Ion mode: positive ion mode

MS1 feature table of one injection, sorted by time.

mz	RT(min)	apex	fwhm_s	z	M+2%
353.291	15.69	4.1e1	10	-	-
367.319	15.69	3.7e1	9	-	-
497.490	15.70	6.9e1	4	-	-
449.374	15.70	6.8e1	12	-	-
650.653	15.70	6.6e1	3	-	-
391.290	15.70	6.3e1	8	-	-
448.381	15.70	5.4e1	28	-	-
499.500	15.70	4.5e1	5	-	-
336.292	15.70	4.5e1	4	-	-
500.516	15.70	4.3e1	6	-	-
633.619	15.70	4.3e1	5	-	-
442.439	15.70	3.7e1	3	-	-
591.567	15.71	7.2e1	4	-	-
674.651	15.71	5.3e1	5	-	-
407.331	15.71	5.0e1	6	-	-
513.519	15.71	4.0e1	8	-	-
542.437	15.72	1.1e2	10	-	-
575.415	15.72	5.0e1	5	-	-
623.630	15.72	4.3e1	5	-	-
760.583	15.72	3.9e1	3	-	-
579.560	15.73	1.0e2	4	-	-
529.421	15.73	9.8e1	5	-	-
495.466	15.73	9.2e1	14	-	-
568.582	15.73	7.5e1	4	-	-
676.653	15.73	5.8e1	11	-	-
658.632	15.73	5.2e1	6	-	-
619.441	15.73	4.8e1	14	-	-
703.556	15.73	4.6e1	3	-	-
690.673	15.73	4.4e1	4	-	-
103.958	15.73	4.1e1	29	-	-
584.508	15.74	1.2e2	4	-	-
592.570	15.74	1.2e2	5	-	-
482.468	15.74	1.1e2	5	-	-
478.428	15.74	9.8e1	10	-	-
582.590	15.74	8.8e1	15	-	-
516.446	15.74	7.0e1	12	-	-
619.586	15.74	6.6e1	8	-	-
644.616	15.74	6.4e1	3	-	-
540.447	15.74	6.2e1	5	-	-
415.294	15.74	4.1e1	3	-	-
558.495	15.75	1.2e2	9	-	-
544.477	15.75	9.3e1	5	-	-
567.567	15.75	7.7e1	12	-	-
467.426	15.75	6.1e1	4	-	-
516.453	15.75	5.6e1	4	-	-
434.364	15.75	4.8e1	6	-	-
245.885	15.75	4.8e1	5	-	-
469.450	15.75	4.5e1	3	-	-
649.644	15.75	3.8e1	7	-	-
588.540	15.75	1.2e2	6	-	-
551.531	15.75	1.1e2	11	-	-
445.332	15.75	9.5e1	4	-	-
140.996	15.75	8.8e1	26	-	-
603.554	15.75	7.5e1	5	-	-
663.472	15.75	5.6e1	4	-	-
596.511	15.75	4.9e1	5	-	-
481.444	15.76	8.2e1	6	-	-
668.284	15.76	8.2e1	6	-	-
646.613	15.76	8.2e1	9	1	-
543.462	15.76	7.1e1	3	-	-
514.534	15.76	4.0e1	8	-	-
651.661	15.76	3.9e1	4	-	-
519.464	15.77	9.1e1	8	-	-
517.442	15.77	9.1e1	6	-	-
587.523	15.77	9.0e1	4	-	-
630.589	15.77	7.3e1	8	-	-
672.633	15.77	6.8e1	7	-	-
541.550	15.77	4.8e1	9	-	-
688.679	15.77	4.6e1	3	-	-
632.601	15.78	9.1e1	6	-	-
624.638	15.78	8.9e1	8	-	-
415.310	15.78	6.2e1	6	-	-
456.444	15.78	5.9e1	8	-	-
608.607	15.79	1.1e2	11	-	-
465.402	15.79	9.6e1	4	-	-
595.589	15.79	7.0e1	7	-	-
409.352	15.79	5.6e1	11	-	-
611.529	15.79	4.8e1	3	-	-
574.531	15.80	1.4e2	37	-	-
546.502	15.80	1.3e2	8	-	-
658.513	15.80	1.3e2	8	-	-
556.455	15.80	1.2e2	7	-	-
521.482	15.80	1.1e2	6	-	-
481.449	15.80	9.1e1	5	-	-
484.483	15.80	8.6e1	5	-	-
746.567	15.80	7.0e1	7	-	-
554.451	15.80	5.8e1	8	-	-
707.499	15.80	4.6e1	6	-	-
424.367	15.80	1.2e2	35	-	-
523.498	15.80	1.1e2	8	-	-
692.630	15.80	9.3e1	3	-	-
662.647	15.80	8.1e1	5	-	-
490.426	15.80	7.7e1	7	-	-
650.651	15.80	7.4e1	9	-	-
473.363	15.80	6.9e1	3	-	-
470.466	15.80	6.7e1	5	-	-
448.378	15.80	6.2e1	7	-	-
638.655	15.80	5.4e1	9	-	-
485.487	15.80	4.5e1	4	-	-
602.568	15.81	1.0e2	4	-	-
636.634	15.81	9.5e1	21	-	-
544.488	15.81	8.6e1	5	-	-
461.376	15.81	7.5e1	8	-	-
408.360	15.81	7.1e1	11	-	-
635.617	15.81	6.6e1	9	-	-
533.374	15.81	5.8e1	15	-	-
397.344	15.81	5.7e1	8	-	-
469.447	15.81	5.4e1	11	-	-
611.624	15.81	4.8e1	5	-	-
351.271	15.81	4.7e1	21	-	-
407.340	15.81	4.6e1	5	-	-
668.606	15.81	4.4e1	7	-	-
526.427	15.82	1.3e2	5	-	-
441.363	15.82	8.6e1	6	-	-
581.580	15.82	8.2e1	10	-	-
613.519	15.82	7.7e1	4	-	-
555.573	15.82	5.8e1	10	-	-
469.347	15.82	5.7e1	3	-	-
539.419	15.82	4.3e1	11	-	-
660.487	15.82	4.1e1	6	-	-
628.541	15.83	1.1e2	5	-	-
396.338	15.83	1.0e2	16	-	-
557.464	15.83	8.8e1	3	-	-
684.601	15.83	7.2e1	8	-	-
609.610	15.83	6.5e1	9	-	-
716.544	15.83	5.4e1	10	-	-
633.616	15.83	5.1e1	3	-	-
744.573	15.83	4.6e1	3	-	-
384.344	15.83	3.9e1	5	-	-
542.444	15.84	1.1e2	7	-	-
493.443	15.84	9.1e1	17	-	-
660.630	15.84	8.5e1	4	1	-
605.574	15.84	8.4e1	2	-	-
421.349	15.84	7.8e1	8	-	-
517.447	15.84	7.4e1	4	-	-
703.541	15.84	6.2e1	9	-	-
470.470	15.84	6.0e1	8	-	-
500.411	15.84	5.9e1	6	-	-
352.304	15.84	4.8e1	5	-	-
409.933	15.84	3.9e1	7	-	-
525.410	15.84	3.8e1	3	-	-
571.477	15.85	1.1e2	8	-	-
630.578	15.85	1.0e2	7	-	-
559.485	15.85	9.5e1	8	-	-
616.473	15.85	8.8e1	11	-	-
746.569	15.85	8.1e1	12	-	-
291.253	15.85	6.1e1	31	-	-
572.530	15.85	5.9e1	4	-	-
377.305	15.85	5.9e1	12	-	-
467.433	15.85	5.5e1	4	-	-
623.630	15.85	4.3e1	5	-	-
602.556	15.86	1.1e2	25	-	-
512.509	15.86	1.1e2	7	-	-
702.547	15.86	1.0e2	17	-	-
491.431	15.86	8.5e1	6	-	-
662.658	15.86	7.7e1	9	-	-
391.285	15.86	7.2e1	8	-	-
446.347	15.86	6.2e1	3	-	-
499.501	15.86	5.7e1	6	-	-
511.393	15.86	5.5e1	9	-	-
514.425	15.86	5.4e1	8	-	-
611.534	15.86	5.1e1	3	-	-
673.544	15.86	4.9e1	3	-	-
630.483	15.86	4.6e1	6	-	-
351.267	15.86	4.3e1	7	-	-
486.488	15.86	4.2e1	5	-	-
791.603	15.86	3.8e1	5	-	-
458.349	15.86	3.8e1	4	-	-
560.516	15.86	1.4e2	35	-	-
523.492	15.86	1.2e2	9	-	-
553.534	15.86	1.2e2	7	-	-
615.498	15.86	1.1e2	5	-	-
575.531	15.86	1.0e2	20	-	-
530.459	15.86	9.9e1	13	-	-
519.463	15.86	9.7e1	8	-	-
589.544	15.86	9.3e1	10	-	-
463.392	15.86	9.0e1	16	-	-
477.407	15.86	8.0e1	6	-	-
451.399	15.86	8.0e1	5	-	-
484.479	15.86	7.9e1	3	-	-
439.385	15.86	7.5e1	5	-	-
471.366	15.86	5.8e1	9	-	-
669.586	15.86	5.6e1	4	-	-
354.287	15.86	5.3e1	6	-	-
582.478	15.86	5.1e1	7	-	-
486.387	15.86	5.1e1	10	-	-
631.590	15.86	5.0e1	6	-	-
375.271	15.86	4.7e1	4	-	-
434.371	15.86	4.6e1	9	-	-
537.509	15.87	1.3e2	6	-	-
558.496	15.87	1.1e2	10	-	-
577.546	15.87	1.0e2	13	-	-
598.517	15.87	9.9e1	5	-	-
410.924	15.87	9.4e1	6	-	-
504.447	15.87	9.1e1	18	-	-
489.413	15.87	8.7e1	11	-	-
547.496	15.87	8.5e1	8	-	-
476.411	15.87	7.7e1	26	-	-
411.356	15.87	6.9e1	5	-	-
474.394	15.87	6.1e1	6	-	-
678.683	15.87	6.1e1	11	-	-
684.212	15.87	3.8e1	6	-	-
532.485	15.88	1.3e2	20	-	-
556.451	15.88	1.0e2	4	-	-
640.577	15.88	7.8e1	8	-	-
462.399	15.88	6.9e1	3	-	-
674.645	15.88	6.7e1	6	-	-
686.658	15.88	5.5e1	6	-	-
365.286	15.88	5.4e1	7	-	-
322.295	15.88	4.0e1	8	-	-
282.276	15.88	3.9e1	14	-	-
700.675	15.88	3.9e1	3	-	-
760.579	15.88	3.9e1	3	-	-
546.495	15.89	1.3e2	31	-	-
410.352	15.89	1.3e2	23	-	-
480.441	15.89	1.3e2	24	-	-
573.481	15.89	1.2e2	5	-	-
608.605	15.89	1.2e2	7	-	-
561.510	15.89	1.1e2	12	-	-
539.533	15.89	1.1e2	24	-	-
487.379	15.89	1.1e2	7	-	-
632.600	15.89	9.9e1	6	-	-
585.496	15.89	8.5e1	15	-	-
365.291	15.89	5.6e1	6	-	-
355.298	15.89	5.2e1	3	-	-
472.383	15.89	3.9e1	6	-	-
145.955	15.89	3.7e1	11	-	-
556.455	15.90	1.3e2	4	-	-
518.465	15.90	1.1e2	55	-	-
610.619	15.90	1.0e2	17	-	-
505.445	15.90	8.4e1	11	-	-
605.567	15.90	7.7e1	4	-	-
313.237	15.90	6.3e1	11	-	-
446.353	15.90	5.7e1	5	-	-
431.333	15.90	4.9e1	8	-	-
382.333	15.90	3.7e1	6	-	-
401.288	15.91	1.2e2	35	-	-
526.536	15.91	1.1e2	6	-	-
535.487	15.91	1.1e2	5	-	-
568.575	15.91	1.1e2	11	-	-
542.437	15.91	1.1e2	6	-	-
435.365	15.91	1.0e2	29	-	-
527.428	15.91	8.7e1	9	-	-
616.467	15.91	7.5e1	5	-	-
490.422	15.91	7.4e1	3	-	-
501.409	15.91	7.1e1	5	-	-
377.297	15.91	6.2e1	6	-	-
790.597	15.91	5.3e1	25	-	-
706.703	15.91	5.2e1	4	-	-
661.511	15.91	3.8e1	3	-	-
563.523	15.91	1.2e2	17	-	-
423.352	15.91	1.1e2	12	-	-
499.399	15.91	8.1e1	20	-	-
450.392	15.91	7.5e1	8	-	-
353.290	15.91	5.4e1	6	-	-
419.330	15.91	5.2e1	11	-	-
405.325	15.91	4.1e1	6	-	-
529.423	15.92	1.3e2	4	-	-
532.474	15.92	1.3e2	9	-	-
549.513	15.92	1.3e2	25	-	-
579.554	15.92	1.1e2	9	-	-
521.474	15.92	1.0e2	7	-	-
582.596	15.92	9.6e1	3	-	-
596.597	15.92	9.0e1	9	-	-
637.636	15.92	6.1e1	6	-	-
651.643	15.92	5.4e1	2	-	-
663.484	15.92	5.1e1	6	-	-
672.645	15.92	5.0e1	6	-	-
498.498	15.93	1.2e2	16	-	-
485.380	15.93	1.2e2	25	-	-
492.451	15.93	1.1e2	13	-	-
512.407	15.93	1.1e2	13	-	-
656.559	15.93	9.3e1	3	-	-
367.306	15.93	5.0e1	5	-	-
442.410	15.93	4.7e1	5	-	-
649.654	15.93	4.3e1	3	-	-
445.326	15.94	1.3e2	29	-	-
465.400	15.94	1.1e2	6	-	-
533.477	15.94	1.0e2	24	-	-
335.277	15.94	1.0e2	14	-	-
543.447	15.94	9.1e1	12	-	-
470.462	15.94	7.5e1	10	-	-
422.368	15.94	7.2e1	14	-	-
672.523	15.94	6.5e1	4	-	-
407.334	15.94	5.4e1	7	-	-
655.565	15.94	5.1e1	5	-	-
630.466	15.94	4.8e1	3	-	-
352.297	15.94	4.7e1	4	-	-
500.517	15.94	3.8e1	3	-	-
545.461	15.95	1.1e2	5	-	-
357.262	15.95	1.0e2	30	-	-
366.318	15.95	9.6e1	16	-	-
624.630	15.95	9.5e1	5	-	-
540.446	15.95	7.4e1	12	-	-
461.385	15.95	7.0e1	4	-	-
703.543	15.95	6.4e1	4	-	-
652.664	15.95	5.6e1	2	-	-
595.606	15.95	5.4e1	2	-	-
397.339	15.95	5.4e1	5	-	-
354.292	15.95	5.2e1	11	-	-
625.508	15.95	4.0e1	4	-	-
458.371	15.95	3.9e1	4	-	-
745.590	15.95	3.9e1	6	-	-
537.502	15.96	1.3e2	4	-	-
558.490	15.96	1.0e2	14	-	-
601.527	15.96	9.6e1	4	-	-
648.640	15.96	9.0e1	12	-	-
473.368	15.96	8.0e1	4	-	-
484.487	15.96	6.6e1	7	-	-
429.319	15.96	5.7e1	7	-	-
707.488	15.96	5.4e1	6	-	-
426.406	15.96	4.9e1	3	-	-
1118.401	15.96	3.9e1	3	-	-
535.496	15.97	1.3e2	11	-	-
459.347	15.97	9.2e1	5	-	-
475.398	15.97	8.7e1	63	-	-
437.374	15.97	8.5e1	4	-	-
596.610	15.97	8.4e1	9	-	-
559.487	15.97	8.3e1	4	-	-
411.354	15.97	7.6e1	3	-	-
662.649	15.97	7.5e1	4	-	-
481.448	15.97	7.4e1	4	-	-
644.614	15.97	7.3e1	4	-	-
439.392	15.97	6.9e1	6	-	-
649.622	15.97	6.5e1	6	-	-
367.319	15.97	5.1e1	3	-	-
355.286	15.97	4.8e1	4	-	-
420.358	15.97	3.9e1	6	-	-
537.512	15.97	1.2e2	6	-	-
441.364	15.97	1.1e2	7	-	-
521.480	15.97	1.0e2	4	-	-
646.623	15.97	9.9e1	19	-	-
487.380	15.97	9.5e1	5	-	-
495.465	15.97	9.1e1	11	-	-
451.394	15.97	8.4e1	3	-	-
471.359	15.97	6.2e1	14	-	-
469.372	15.97	5.7e1	3	-	-
610.184	15.97	4.1e1	21	-	-
215.124	15.97	3.9e1	3	-	-
383.313	15.97	3.7e1	8	-	-
588.546	15.98	1.3e2	27	-	-
452.400	15.98	1.1e2	10	-	-
563.534	15.98	1.1e2	5	-	-
512.418	15.98	1.1e2	3	-	-
567.559	15.98	9.6e1	15	-	-
503.426	15.98	8.6e1	19	-	-
636.641	15.98	8.3e1	4	-	-
453.408	15.98	6.9e1	2	-	-
516.444	15.98	6.6e1	6	-	-
554.451	15.98	5.3e1	5	-	-
528.550	15.98	4.2e1	5	-	-
551.525	15.99	1.3e2	9	-	-
380.326	15.99	8.2e1	20	-	-
377.301	15.99	7.3e1	9	-	-
371.280	15.99	6.7e1	8	-	-
415.303	15.99	6.5e1	17	-	-
663.656	15.99	4.8e1	4	-	-
696.628	15.99	4.5e1	3	-	-
677.651	15.99	4.1e1	6	-	-
478.434	16.00	9.3e1	5	-	-
557.458	16.00	9.0e1	8	-	-
146.983	16.00	8.2e1	96	-	-
650.645	16.00	7.9e1	6	-	-
617.577	16.00	7.3e1	3	-	-
425.368	16.00	6.8e1	4	-	-
633.602	16.00	6.4e1	8	-	-
409.355	16.00	6.3e1	4	-	-
336.308	16.00	5.4e1	5	-	-
560.517	16.01	1.3e2	9	-	-
582.584	16.01	9.9e1	11	-	-
543.449	16.01	9.5e1	18	-	-
612.528	16.01	9.4e1	7	-	-
559.492	16.01	8.7e1	3	-	-
502.423	16.01	7.0e1	28	-	-
448.383	16.01	5.9e1	5	-	-
446.340	16.01	5.6e1	4	-	-
456.444	16.01	4.4e1	7	-	-
597.619	16.01	3.9e1	10	-	-
549.504	16.02	1.3e2	7	-	-
507.461	16.02	1.1e2	24	-	-
539.529	16.02	1.0e2	7	-	-
491.425	16.02	9.4e1	12	-	-
504.454	16.02	7.9e1	8	-	-
436.380	16.02	7.7e1	5	-	-
513.518	16.02	5.5e1	8	-	-
541.553	16.02	5.3e1	10	-	-
434.360	16.02	5.2e1	7	-	-
732.569	16.02	4.6e1	6	-	-
102.088	16.02	4.1e1	5	-	-
598.518	16.02	1.1e2	4	-	-
512.410	16.02	1.0e2	4	-	-
481.440	16.02	9.3e1	11	-	-
555.454	16.02	8.7e1	6	-	-
569.482	16.02	7.0e1	5	-	-
408.356	16.02	6.3e1	6	-	-
313.244	16.02	6.0e1	7	-	-
407.338	16.02	5.9e1	12	-	-
668.600	16.02	5.8e1	6	-	-
444.353	16.02	3.9e1	5	-	-
499.505	16.02	3.8e1	5	-	-
